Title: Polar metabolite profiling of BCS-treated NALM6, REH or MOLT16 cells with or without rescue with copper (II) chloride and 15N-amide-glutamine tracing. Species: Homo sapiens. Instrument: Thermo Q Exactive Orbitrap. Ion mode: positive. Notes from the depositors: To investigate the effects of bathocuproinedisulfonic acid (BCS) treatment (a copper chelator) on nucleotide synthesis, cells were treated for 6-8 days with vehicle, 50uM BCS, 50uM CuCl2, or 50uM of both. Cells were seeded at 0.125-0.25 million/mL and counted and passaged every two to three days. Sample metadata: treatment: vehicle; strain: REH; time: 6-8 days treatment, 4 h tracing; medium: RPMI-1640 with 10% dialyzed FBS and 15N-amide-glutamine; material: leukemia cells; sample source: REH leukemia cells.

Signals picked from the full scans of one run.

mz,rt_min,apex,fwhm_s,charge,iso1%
279.081,9.93,3.1e5,15,-,-
177.033,9.93,2.6e5,13,-,-
188.103,9.93,2.5e5,17,-,-
677.077,9.93,2.5e5,12,-,-
277.102,9.93,2.4e5,42,-,-
126.266,9.93,2.3e5,15,-,-
172.072,9.93,2.0e5,23,-,-
320.072,9.93,1.9e5,12,-,-
155.082,9.93,1.9e5,26,-,-
380.166,9.93,1.6e5,22,-,-
276.195,9.93,1.3e5,17,-,-
208.082,9.93,1.3e5,13,-,-
981.139,9.96,7.6e5,15,1,48
505.101,9.96,7.3e5,15,-,-
454.118,9.96,6.0e5,16,-,-
345.033,9.96,3.5e5,10,-,-
505.119,9.96,3.5e5,12,-,-
190.048,9.96,3.0e5,10,-,-
198.077,9.96,2.7e5,16,-,-
431.074,9.96,2.5e5,17,-,-
398.081,9.96,2.4e5,15,-,-
250.998,9.96,2.1e5,16,-,-
150.128,9.96,1.5e5,146,-,-
155.011,9.96,1.5e5,12,-,-
309.078,9.96,1.3e5,10,-,-
202.180,9.96,1.2e5,12,-,-
84.046,9.96,1.2e5,17,-,-
457.303,9.96,1.0e5,16,-,-
148.014,9.96,8.8e4,9,-,-
140.011,9.98,8.0e5,12,-,-
649.092,9.98,7.5e5,13,-,-
437.091,9.98,6.2e5,20,-,-
216.087,9.98,4.4e5,20,-,-
234.097,9.98,2.1e5,38,-,-
476.114,9.98,1.7e5,13,-,-
129.066,9.98,1.6e5,54,-,-
232.093,9.98,1.4e5,19,-,-
214.119,9.98,1.3e5,9,-,-
227.066,9.98,1.3e5,19,-,-
129.102,9.98,1.2e5,9,-,-
699.060,9.98,1.2e5,9,-,-
195.003,10.01,8.9e5,15,-,-
460.073,10.01,8.8e5,35,-,-
180.066,10.01,4.8e5,22,-,-
277.054,10.01,2.6e5,17,-,-
74.024,10.01,2.6e5,17,-,-
441.059,10.01,2.1e5,17,-,-
382.144,10.01,2.1e5,26,-,-
307.112,10.01,1.4e5,28,-,-
214.071,10.03,7.9e5,22,-,-
602.157,10.03,5.2e5,13,1,31
397.068,10.03,4.0e5,25,-,-
292.113,10.03,3.2e5,45,-,-
223.092,10.03,2.7e5,63,-,-
448.047,10.06,6.0e5,15,-,-
322.095,10.06,4.1e5,26,-,-
280.102,10.06,4.0e5,39,-,-
489.114,10.06,2.8e5,12,-,-
369.052,10.06,1.7e5,13,-,-
187.024,10.06,1.6e5,22,-,-
374.118,10.06,1.4e5,12,-,-
198.186,10.06,1.3e5,9,-,-
499.063,10.08,7.6e5,17,1,23
391.134,10.08,4.0e5,39,-,-
238.092,10.08,3.5e5,44,-,-
277.150,10.08,3.0e5,17,-,-
154.050,10.08,2.5e5,44,-,-
953.148,10.08,2.1e5,10,-,-
270.044,10.08,1.4e5,12,-,-
146.981,10.08,1.4e5,9,-,-
256.105,10.08,1.3e5,7,-,-
162.055,10.10,9.5e5,28,-,-
228.195,10.10,7.0e5,491,-,-
72.044,10.10,6.7e5,9,-,-
273.118,10.10,3.3e5,10,-,-
350.087,10.10,2.3e5,17,-,-
379.058,10.10,1.9e5,20,-,-
157.080,10.10,1.6e5,13,-,-
287.158,10.10,1.3e5,6,-,-
461.077,10.10,1.3e5,15,-,-
166.126,10.13,6.0e5,17,-,-
256.093,10.13,3.2e5,35,-,-
189.197,10.13,1.8e5,106,-,-
461.064,10.13,1.7e5,17,-,-
102.128,10.13,1.4e5,29,-,-
123.100,10.13,1.3e5,19,-,-
185.092,10.15,9.5e5,45,-,-
259.092,10.15,5.2e5,16,-,-
114.092,10.15,3.7e5,570,-,-
166.058,10.15,3.6e5,16,-,-
139.055,10.15,3.6e5,23,-,-
774.144,10.15,3.4e5,9,-,-
316.054,10.15,3.4e5,10,-,-
131.118,10.15,2.3e5,45,-,-
494.126,10.15,1.9e5,10,-,-
270.102,10.15,1.9e5,38,-,-
170.118,10.15,1.4e5,9,-,-
339.119,10.15,9.9e4,10,-,-
97.028,10.15,9.8e4,10,-,-
177.087,10.18,9.1e5,31,-,-
166.129,10.18,7.8e5,15,-,-
321.053,10.18,3.9e5,15,-,-
775.142,10.18,3.6e5,10,-,-
406.005,10.18,2.7e5,13,-,-
88.076,10.20,7.6e5,287,-,-
415.079,10.20,7.3e5,32,-,-
420.331,10.20,5.8e5,513,-,-
74.024,10.20,5.2e5,12,-,-
626.109,10.20,5.2e5,12,-,-
632.063,10.20,5.2e5,15,-,-
276.118,10.20,3.1e5,13,-,-
341.096,10.20,2.9e5,22,-,-
625.112,10.20,2.7e5,10,-,-
773.146,10.20,2.1e5,7,-,-
315.173,10.20,1.8e5,20,-,-
450.018,10.20,1.6e5,9,-,-
680.474,10.20,1.5e5,25,-,-
103.039,10.20,1.2e5,15,-,-
75.031,10.20,1.1e5,13,-,-
310.112,10.23,8.6e5,33,-,-
72.044,10.23,7.9e5,15,-,-
184.067,10.23,7.3e5,17,-,-
429.058,10.23,6.7e5,17,-,-
292.102,10.23,3.1e5,23,-,-
630.067,10.23,2.9e5,15,-,-
366.083,10.23,2.8e5,28,-,-
213.087,10.23,2.5e5,44,-,-
179.064,10.23,2.1e5,13,-,-
227.183,10.23,2.0e5,38,-,-
202.071,10.23,1.9e5,55,-,-
228.050,10.23,1.7e5,67,-,-
460.203,10.23,1.7e5,63,-,-
222.097,10.23,1.4e5,7,-,-
178.123,10.23,1.4e5,10,-,-
452.012,10.23,1.4e5,7,-,-
115.123,10.23,1.3e5,9,-,-
230.113,10.23,1.2e5,15,-,-
138.055,10.25,8.6e5,20,-,-
631.065,10.25,6.1e5,13,-,-
287.086,10.25,5.5e5,16,-,-
384.093,10.25,5.0e5,17,-,-
627.107,10.25,4.5e5,13,-,-
215.102,10.25,4.2e5,29,-,-
385.069,10.25,4.0e5,9,-,-
352.099,10.25,3.9e5,12,-,-
487.140,10.25,3.9e5,15,-,-
133.080,10.25,2.4e5,535,-,-
127.050,10.25,2.0e5,48,-,-
143.045,10.25,1.9e5,31,-,-
145.063,10.25,1.9e5,9,-,-
240.069,10.25,1.8e5,20,-,-
183.077,10.25,1.6e5,13,-,-
405.008,10.25,1.5e5,15,-,-
350.106,10.25,1.4e5,13,-,-
251.185,10.25,1.3e5,26,-,-
320.060,10.27,8.1e5,35,-,-
305.097,10.27,6.5e5,31,-,-
139.052,10.27,6.3e5,13,-,-
447.070,10.27,3.3e5,15,-,-
259.055,10.27,3.0e5,26,-,-
416.082,10.27,2.9e5,22,-,-
335.107,10.27,2.3e5,29,-,-
359.107,10.27,2.1e5,39,-,-
452.103,10.27,2.1e5,34,-,-
721.503,10.27,1.8e5,15,-,-
307.065,10.27,1.5e5,13,-,-
76.039,10.27,1.5e5,26,-,-
381.112,10.27,1.4e5,31,-,-
309.226,10.27,1.4e5,36,-,-
303.081,10.30,8.8e5,25,-,-
184.082,10.30,5.8e5,22,-,-
449.104,10.30,5.6e5,20,-,-
166.016,10.30,5.5e5,7,-,-
187.073,10.30,5.5e5,13,-,-
365.117,10.30,4.4e5,22,-,-
277.115,10.30,4.0e5,13,-,-
301.065,10.30,3.9e5,20,-,-
242.066,10.30,2.7e5,28,-,-
168.066,10.30,2.6e5,35,-,-
215.055,10.30,2.2e5,26,-,-
362.107,10.30,1.9e5,19,-,-
320.097,10.30,1.4e5,15,-,-
377.165,10.30,1.2e5,13,-,-
173.056,10.32,8.3e5,22,-,-
131.034,10.32,7.8e5,22,-,-
356.128,10.32,6.0e5,15,-,-
431.092,10.32,4.5e5,20,-,-
129.018,10.32,4.0e5,16,-,-
323.107,10.32,4.0e5,20,-,-
309.092,10.32,3.7e5,22,-,-
235.056,10.32,3.6e5,20,-,-
463.119,10.32,3.6e5,22,-,-
469.129,10.32,3.2e5,26,-,-
255.008,10.32,2.9e5,10,-,-
216.050,10.32,2.7e5,20,-,-
200.056,10.32,2.5e5,29,-,-
246.060,10.32,2.5e5,40,-,-
378.102,10.32,2.3e5,36,-,-
249.000,10.32,2.2e5,13,-,-
317.096,10.32,2.0e5,17,-,-
